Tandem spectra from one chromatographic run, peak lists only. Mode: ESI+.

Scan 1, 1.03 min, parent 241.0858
162.9738 100
180.9813 31
164.9685 11
164.8320 6
163.9736 6
204.0052 6
109.9825 6
165.1080 5
138.0352 5
88.1091 5

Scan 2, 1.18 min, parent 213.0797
137.0004 100
146.0054 63
176.0059 25
97.9927 23
106.9978 18
116.0026 18
147.0023 10
177.0046 7
135.0498 6
138.0020 5

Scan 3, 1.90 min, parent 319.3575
162.9731 100
240.9870 52
162.9982 11
180.9845 8
242.0327 7
166.9608 6
98.0397 6
142.9232 6
242.9815 6
113.0920 6

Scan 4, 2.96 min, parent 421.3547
375.1415 100
419.1666 81
405.1832 73
305.0962 62
319.1494 57
263.0933 49
387.1758 48
195.0664 36
373.2049 36
263.1253 35

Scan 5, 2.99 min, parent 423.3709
421.1797 100
405.1862 42
335.1107 36
377.1555 34
317.1337 34
319.1498 32
387.1775 30
207.0655 28
389.1860 23
349.1268 22

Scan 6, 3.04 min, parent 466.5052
412.2824 100
430.2921 67
413.2856 43
337.2524 31
431.2963 17
225.1585 16
143.0832 16
448.3098 15
377.1519 14
131.0882 12

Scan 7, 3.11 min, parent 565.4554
533.1991 100
419.1673 74
505.2047 44
455.1664 41
407.1285 40
534.1979 28
563.2046 28
395.1457 23
507.1644 21
515.1954 21

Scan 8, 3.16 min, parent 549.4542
489.2096 100
490.2134 20
407.1313 11
491.2141 6
547.2164 5

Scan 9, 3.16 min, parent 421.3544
263.0875 100
387.1781 73
317.1366 50
375.1413 43
191.0677 34
205.0807 32
151.0345 32
389.1889 31
277.1036 25
135.0419 19

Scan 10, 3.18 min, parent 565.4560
505.2058 100
407.1310 65
506.2081 33
381.1162 19
487.1938 16
408.1341 15
293.0988 10
488.1990 9
507.2085 8
421.1478 7

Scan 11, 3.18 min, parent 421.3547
387.1774 100
375.1405 71
191.0679 69
303.1183 54
151.0344 53
205.0828 51
317.1350 48
263.0875 41
219.0978 37
388.1811 32

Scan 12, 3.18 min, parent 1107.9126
565.2247 100
566.2296 34
407.1314 26
505.2039 23
487.1911 11
381.1165 9
506.2054 9
408.1336 8
293.0984 8
567.2277 7

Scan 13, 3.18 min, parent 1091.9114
549.2309 100
489.2099 92
565.2245 49
550.2345 32
471.1972 18
490.2122 18
506.2038 11
566.2250 11
551.2347 10
407.1322 10

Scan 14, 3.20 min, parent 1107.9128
565.2255 100
566.2286 28
505.2052 23
407.1316 23
506.2057 9
487.1925 8
323.0728 7
567.2302 7
381.1153 6
293.0966 6

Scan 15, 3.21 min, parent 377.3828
375.2097 100
221.0440 48
131.0851 47
315.1525 41
179.1049 39
99.1336 37
231.1406 35
162.8592 34
319.1047 33
361.1974 33

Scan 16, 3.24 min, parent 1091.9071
565.2279 100
549.2307 97
489.2080 89
547.2141 60
487.1936 52
566.2276 45
407.1317 34
490.2116 34
505.2034 27
1089.4506 23

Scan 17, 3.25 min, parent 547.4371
487.1909 100
489.2062 59
488.1963 34
490.2146 20
407.1228 17
545.3057 16
545.2714 14
469.1927 13
491.2206 13
286.1505 13

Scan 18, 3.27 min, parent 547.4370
487.1948 100
489.2051 64
488.1952 34
490.2197 16
491.2172 15
162.1338 14
486.8766 11
270.1040 9
147.1235 9
149.0977 9

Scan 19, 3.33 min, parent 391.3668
389.1925 100
373.1968 61
305.1348 33
263.0884 31
301.1022 28
193.0828 24
269.1922 24
247.1290 24
249.1770 22
205.0805 21

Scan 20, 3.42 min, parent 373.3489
286.1519 100
191.0657 68
231.0988 53
327.1558 45
192.0697 36
371.1815 34
229.1202 34
355.1901 29
283.1656 26
268.1389 25

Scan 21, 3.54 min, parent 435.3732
359.2192 100
205.0802 46
401.1914 42
389.1596 23
433.2187 20
277.1036 19
233.1152 19
291.1267 19
387.1849 19
359.1469 19

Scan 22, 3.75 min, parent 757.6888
389.1924 100
390.1971 37
303.1181 27
391.2024 14
199.0723 12
375.2126 12
151.0354 11
245.1105 11
285.1436 10
376.2159 10

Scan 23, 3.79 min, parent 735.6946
389.1929 100
367.2085 56
391.2045 45
390.1975 34
368.2120 15
373.1643 14
207.0979 12
191.0639 12
205.0817 10
355.1588 9

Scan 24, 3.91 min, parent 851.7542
437.1941 100
438.2013 36
435.1886 24
435.2397 18
436.2331 14
435.2943 13
291.1179 13
427.2116 12
391.2112 12
439.2200 11

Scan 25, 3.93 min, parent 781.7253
415.2076 100
391.2104 44
191.0684 24
416.2101 24
395.1804 20
413.1914 19
213.0446 12
291.1193 11
199.0692 11
433.2214 11

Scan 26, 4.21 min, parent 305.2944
217.0828 100
205.0837 19
189.0911 19
206.1265 19
176.0804 17
303.2268 15
218.0829 14
229.1554 13
264.1917 12
155.0874 11

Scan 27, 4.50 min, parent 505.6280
198.0574 100
349.3068 79
140.0711 77
468.1880 75
365.2628 73
407.2129 73
261.0578 70
151.1432 69
302.2326 69
165.1712 68

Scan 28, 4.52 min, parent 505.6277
193.1978 100
293.2129 90
418.3543 90
368.2234 89
165.1097 81
177.0068 81
135.0765 79
377.3479 76
133.1044 74
153.1040 74

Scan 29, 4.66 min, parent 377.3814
375.2137 100
179.0680 82
233.1154 68
291.1533 60
290.1866 48
291.1238 48
292.1288 46
333.1705 44
375.2526 43
247.1270 40

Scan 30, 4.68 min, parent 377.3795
291.1180 100
233.1182 75
179.0668 64
375.2174 61
375.2455 54
287.1253 53
333.1675 52
300.1983 48
275.1184 46
345.2012 46

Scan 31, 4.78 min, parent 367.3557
237.0739 100
193.0812 36
233.1147 24
207.0967 24
111.0024 23
291.1942 22
166.0959 20
238.0729 20
249.0777 20
251.1199 20

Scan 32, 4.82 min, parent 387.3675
309.2024 100
310.2051 22
194.1227 12
385.2316 9
303.1229 8
185.1139 7
207.0626 7
234.1581 7
235.1274 6
325.2117 6

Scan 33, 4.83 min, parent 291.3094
160.1337 100
273.2161 86
249.1833 78
233.1518 64
158.1083 58
273.1878 57
111.0105 56
147.1189 56
226.9490 55
289.1790 54

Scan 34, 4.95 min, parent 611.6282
307.1583 100
211.0625 98
325.1679 83
229.0733 70
479.2779 39
383.1738 28
247.0820 22
212.0678 21
343.1766 20
326.1750 20

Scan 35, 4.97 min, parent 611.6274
211.0633 100
307.1569 81
229.0731 69
325.1682 68
343.1768 33
247.0829 19
308.1609 19
225.0827 19
479.2686 18
383.1738 16

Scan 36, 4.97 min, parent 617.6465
331.1855 100
332.1897 25
333.1986 14
313.1734 11
145.0198 10
217.0782 8
187.0654 6
189.0795 5
314.1788 5
245.0620 5

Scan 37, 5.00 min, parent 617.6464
331.1855 100
313.1770 23
332.1859 21
217.0794 11
329.1506 10
103.9818 10
309.2000 10
329.2111 10
249.0579 8
233.0670 8

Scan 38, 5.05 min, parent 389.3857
309.2034 100
207.0987 40
310.2053 25
260.1378 16
205.0853 10
301.1407 10
208.1035 9
291.1916 8
207.1307 5
211.0623 4

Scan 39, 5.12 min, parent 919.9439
325.1718 100
331.1581 82
598.3591 79
639.3806 76
501.2481 70
307.1580 65
290.1209 62
789.9893 57
633.3634 56
519.3044 55

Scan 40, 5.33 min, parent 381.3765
221.1146 100
347.2218 55
294.1493 23
348.2229 22
305.2053 20
293.1340 20
235.1311 19
379.2050 16
148.9907 15
345.2473 15

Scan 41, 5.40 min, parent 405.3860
205.0821 100
259.1294 26
247.1286 24
206.0842 19
164.0802 18
276.1299 11
179.0648 10
248.1296 9
180.0739 9
135.0767 5

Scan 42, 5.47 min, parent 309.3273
179.0667 100
207.0967 59
149.0921 13
208.0979 12
180.0701 12
268.2318 9
87.0614 7
117.0791 7
168.0759 7
275.2071 7

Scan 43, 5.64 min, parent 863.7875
861.4270 100
445.1772 65
223.0659 47
775.3711 47
829.4432 46
463.1824 45
457.1892 43
628.3658 42
84.8771 41
429.2270 41

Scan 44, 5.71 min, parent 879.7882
335.1130 100
323.1068 95
266.0776 64
278.1099 63
254.1431 60
761.3609 56
350.1043 54
474.2581 53
183.0700 52
375.1333 52

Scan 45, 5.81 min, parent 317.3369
315.2317 100
190.1281 50
168.0986 47
210.0704 42
230.1278 41
205.0820 38
64.8931 37
177.1198 37
162.9692 36
283.2067 35

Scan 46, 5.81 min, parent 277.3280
209.1534 100
109.0987 94
179.1453 49
173.1317 44
133.0980 44
159.1147 43
243.2049 43
195.1393 43
123.1142 42
95.0804 41

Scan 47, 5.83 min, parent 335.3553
247.1304 100
207.0970 26
248.1324 25
175.1082 23
195.0984 23
317.2071 22
318.2146 20
219.1358 12
251.0900 11
294.2466 10

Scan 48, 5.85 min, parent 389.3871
205.0822 100
299.1221 27
220.1056 23
309.2030 22
372.2248 21
315.1518 18
371.2206 15
349.1873 14
206.0853 13
301.1420 13

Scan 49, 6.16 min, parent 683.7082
474.3813 100
447.3496 77
344.2380 75
680.4607 74
446.3503 72
329.1808 64
329.0689 62
335.1939 62
269.1041 61
203.0102 60

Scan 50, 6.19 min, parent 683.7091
171.0582 100
199.0915 81
237.1635 80
446.3477 78
680.4962 78
269.1012 72
387.6640 68
252.1261 65
461.1028 65
251.0467 63

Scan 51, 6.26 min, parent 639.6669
313.1279 100
553.2933 93
155.0647 87
122.9379 83
380.2862 83
455.2667 82
473.9318 80
187.0759 78
243.1175 77
263.9906 77

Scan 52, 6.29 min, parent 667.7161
353.1973 100
335.1852 84
239.0935 73
257.1040 68
371.2127 38
275.1176 35
439.2347 32
354.2007 27
271.1249 24
319.1989 20

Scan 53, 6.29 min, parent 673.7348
359.2172 100
360.2170 26
245.1100 18
361.2256 13
341.2009 12
337.2437 11
243.0837 9
400.2457 8
231.0907 8
215.0990 7

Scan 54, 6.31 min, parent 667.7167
353.1982 100
239.0946 87
257.1051 81
335.1867 75
371.2104 40
439.2330 37
535.3311 35
240.0972 19
354.2039 17
440.2449 17

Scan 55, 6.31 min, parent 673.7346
359.2177 100
360.2226 20
245.1098 19
341.2012 17
339.1824 14
342.2167 12
337.2306 10
173.0512 9
324.1492 8
192.1117 8

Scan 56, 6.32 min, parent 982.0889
667.4421 100
335.1864 64
239.0931 56
257.1043 50
353.1991 38
669.4464 33
275.1198 27
354.2003 26
371.2089 22
359.2167 22

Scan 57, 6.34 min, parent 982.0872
667.4451 100
257.1061 75
353.1988 73
239.0949 72
335.1892 67
439.2368 34
668.4437 29
336.1939 28
371.2091 26
535.3234 24

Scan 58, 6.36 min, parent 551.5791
465.2449 100
187.0295 77
466.2520 77
197.0774 75
140.9833 74
235.1314 73
263.0827 73
221.0546 71
225.0965 70
337.1565 70

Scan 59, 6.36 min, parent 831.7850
375.1381 100
829.4344 92
279.0888 80
459.2065 64
559.2816 64
597.3035 58
392.1739 51
829.3513 51
263.0989 47
376.1404 46

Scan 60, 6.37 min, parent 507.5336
335.1827 100
239.0922 80
465.2910 69
488.2028 61
171.0623 58
353.2000 58
201.0867 53
505.2975 53
180.1358 52
177.1331 49

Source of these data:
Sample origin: Cyanobacteria
Acquired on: maXis
Preparation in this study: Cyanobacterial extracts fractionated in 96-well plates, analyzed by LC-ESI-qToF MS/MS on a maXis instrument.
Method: LC-ESI-qToF MS/MS, maXis
Study: Cyanobacteria
Accession: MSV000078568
